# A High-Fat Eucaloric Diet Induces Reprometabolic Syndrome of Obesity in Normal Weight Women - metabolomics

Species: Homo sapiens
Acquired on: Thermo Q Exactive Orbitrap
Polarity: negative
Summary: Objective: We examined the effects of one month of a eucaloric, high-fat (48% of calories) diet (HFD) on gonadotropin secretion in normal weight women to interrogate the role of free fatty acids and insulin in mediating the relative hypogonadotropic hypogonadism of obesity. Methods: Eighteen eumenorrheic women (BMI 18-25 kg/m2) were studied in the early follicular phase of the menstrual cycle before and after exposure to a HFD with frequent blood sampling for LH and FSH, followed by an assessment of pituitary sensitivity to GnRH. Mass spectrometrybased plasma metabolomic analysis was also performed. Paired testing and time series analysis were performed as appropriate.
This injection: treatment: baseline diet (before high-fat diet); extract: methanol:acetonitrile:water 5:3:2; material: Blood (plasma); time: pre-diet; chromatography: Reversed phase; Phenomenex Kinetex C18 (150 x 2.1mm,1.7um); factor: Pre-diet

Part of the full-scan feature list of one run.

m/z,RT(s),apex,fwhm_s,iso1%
277.996,283,8.6e3,4,-
159.030,283,7.9e3,3,-
172.035,283,7.8e3,3,-
172.965,283,1.3e4,6,-
183.934,283,1.3e4,9,-
155.070,283,1.2e4,19,-
137.023,283,9.8e3,5,-
156.029,283,9.7e3,3,-
160.935,283,9.5e3,5,-
142.013,284,1.3e4,14,-
235.973,284,1.1e4,10,-
155.009,284,1.1e4,14,-
120.029,284,1.0e4,5,-
222.955,284,8.4e3,3,-
93.000,284,8.2e3,3,-
262.853,286,9.4e3,8,-
200.067,286,9.1e3,3,-
235.953,286,8.3e3,10,-
168.910,286,7.6e3,5,-
150.001,287,8.5e3,8,-
144.974,287,7.2e3,4,-
88.039,287,8.4e3,4,-
172.965,287,1.5e4,3,-
274.897,287,1.2e4,8,-
116.934,287,1.1e4,10,-
195.939,287,1.0e4,7,-
135.044,287,1.0e4,10,-
111.044,287,1.0e4,6,-
117.931,287,9.9e3,8,-
134.071,287,9.7e3,2,-
135.066,287,9.6e3,13,-
192.077,287,9.5e3,7,-
128.003,287,9.2e3,10,-
234.932,287,8.9e3,7,-
125.023,287,8.8e3,4,-
208.072,287,8.0e3,3,-
139.061,288,7.9e3,4,-
174.066,288,7.3e3,5,-
157.005,288,1.2e4,15,-
172.965,288,1.1e4,2,-
181.072,289,1.1e4,19,-
169.086,289,9.9e3,6,-
183.052,289,9.7e3,10,-
85.011,289,7.7e3,3,-
214.939,291,7.6e3,4,-
116.078,291,7.3e3,3,-
241.945,291,1.1e4,3,-
112.026,291,1.1e4,10,-
208.939,291,1.0e4,4,-
197.067,291,9.6e3,2,-
90.026,291,8.4e3,3,-
169.908,291,8.0e3,3,-
172.949,292,1.3e4,3,-
172.965,292,1.2e4,5,-
139.943,292,1.0e4,8,-
136.969,292,9.6e3,3,-
370.869,292,9.4e3,9,-
182.988,292,8.2e3,6,-
212.067,292,8.5e3,4,-
174.886,292,7.9e3,6,-
208.072,293,7.7e3,4,-
115.002,293,1.4e4,2,-
127.998,293,9.2e3,6,-
131.035,293,1.7e4,5,-
200.067,294,8.4e3,5,-
117.931,294,1.1e4,9,-
115.998,294,1.1e4,10,-
222.955,294,1.0e4,2,-
164.082,294,9.5e3,5,-
129.066,294,9.1e3,3,-
125.023,294,8.9e3,7,-
94.983,294,7.3e3,3,-
199.170,296,7.6e3,4,-
184.036,296,9.4e3,5,-
88.039,296,7.7e3,6,-
148.918,297,7.8e3,4,-
246.888,298,7.6e3,3,-
99.990,299,1.3e4,7,-
156.029,299,9.7e3,4,-
